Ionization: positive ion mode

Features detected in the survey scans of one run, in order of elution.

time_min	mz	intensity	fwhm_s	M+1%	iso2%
1.50	501.006	3.4e3	7	-	-
1.50	464.041	3.2e3	7	-	-
1.50	261.143	2.4e3	4	-	-
1.50	484.002	2.2e3	6	-	-
1.50	119.035	1.4e4	6	-	-
1.50	193.003	1.2e4	6	5	-
1.50	370.031	8.3e3	7	-	-
1.50	237.989	8.3e3	7	-	-
1.50	309.042	8.1e3	10	-	-
1.50	205.021	7.0e3	6	21	18
1.50	337.063	6.9e3	6	26	-
1.50	174.994	2.7e3	5	-	-
1.50	556.142	2.6e3	4	54	-
1.50	355.069	2.6e3	6	-	-
1.50	411.056	2.5e3	7	-	-
1.51	638.109	1.5e4	4	21	7
1.51	422.101	8.4e3	4	43	-
1.51	559.576	6.2e3	3	-	-
1.51	222.040	6.0e3	5	22	-
1.51	396.098	5.9e3	6	29	-
1.51	183.539	4.2e3	6	-	-
1.51	156.019	3.9e3	3	-	-
1.51	673.085	3.8e3	5	-	-
1.51	423.013	2.9e3	6	-	-
1.51	311.031	2.6e3	4	-	-
1.51	405.005	2.4e3	6	-	-
1.51	414.109	2.1e3	2	-	-
1.51	605.142	2.0e3	4	35	-
1.51	482.996	1.2e4	7	-	-
1.51	154.020	7.9e3	7	15	-
1.51	543.173	3.7e3	6	-	-
1.51	498.972	2.7e3	7	-	-
1.51	485.031	2.7e3	6	32	-
1.51	275.097	2.3e3	7	-	-
1.52	198.940	1.4e4	1	-	-
1.52	77.039	1.1e4	1	-	-
1.52	285.103	1.1e4	2	-	-
1.52	163.027	9.3e3	1	-	-
1.52	100.113	8.9e3	1	-	-
1.52	280.098	8.1e3	3	-	-
1.52	350.834	7.6e3	2	-	-
1.52	467.021	5.4e3	4	-	-
1.52	601.091	5.2e3	2	-	-
1.52	288.062	4.9e3	5	-	-
1.52	368.849	4.6e3	2	-	-
1.52	101.949	3.3e3	24	-	-
1.52	469.023	2.6e3	2	-	-
1.52	132.903	2.6e3	121	-	-
1.52	216.951	2.2e3	3	-	-
1.53	236.980	3.0e3	4	-	-
1.53	339.067	2.4e3	36	-	-
1.53	518.160	2.7e3	8	-	-
1.55	325.913	2.8e3	3	-	-
1.56	231.907	4.3e3	3	-	-
1.57	268.107	2.3e3	4	-	-
1.59	257.979	1.4e4	10	-	-
1.60	216.086	2.8e3	4	-	-
1.61	247.167	2.9e3	25	-	-
1.61	272.936	4.7e3	11	-	-
1.62	241.999	2.8e3	5	-	-
1.63	325.917	3.2e3	32	-	-
1.63	218.977	2.9e3	2	-	-
1.64	279.907	2.5e3	3	-	-
1.67	218.974	2.8e3	15	-	-
1.67	216.083	2.8e3	2	-	-
1.69	239.969	4.4e3	3	-	-
1.69	307.907	2.7e3	60	-	-
1.69	259.974	2.4e3	6	-	-
1.69	338.948	4.0e3	25	30	-
1.69	147.989	3.7e3	87	-	-
1.69	236.986	3.3e3	9	-	-
1.70	254.997	5.5e3	31	-	-
1.70	204.044	4.8e3	59	-	-
1.70	231.910	4.4e3	3	-	-
1.70	220.166	2.5e3	14	-	-
1.70	220.023	1.5e4	35	-	-
1.70	108.536	5.6e3	77	-	-
1.71	216.086	2.7e3	6	-	-
1.71	190.004	3.0e3	117	-	-
1.71	322.970	2.6e3	18	-	-
1.72	291.964	4.0e3	45	-	-
1.72	263.928	3.6e3	20	-	-
1.72	282.907	3.2e3	5	-	-
1.73	79.018	1.3e4	93	-	-
1.73	220.169	2.5e3	4	-	-
1.73	178.997	2.5e3	75	-	-
1.74	290.944	1.5e4	114	-	-
1.74	259.977	2.4e3	3	-	-
1.74	420.904	2.1e3	21	-	-
1.74	257.975	1.5e4	13	-	-
1.74	118.122	1.1e4	24	8	-
1.75	146.029	3.2e3	103	-	-
1.75	100.547	2.2e3	71	-	-
1.75	162.007	5.9e3	128	-	-
1.75	308.955	4.1e3	54	-	-
1.76	274.965	5.3e3	61	-	-
1.76	275.987	3.2e3	61	-	-
1.76	292.076	2.2e3	2	-	-
1.76	357.077	3.9e3	39	28	-
1.77	130.016	4.3e3	72	-	-
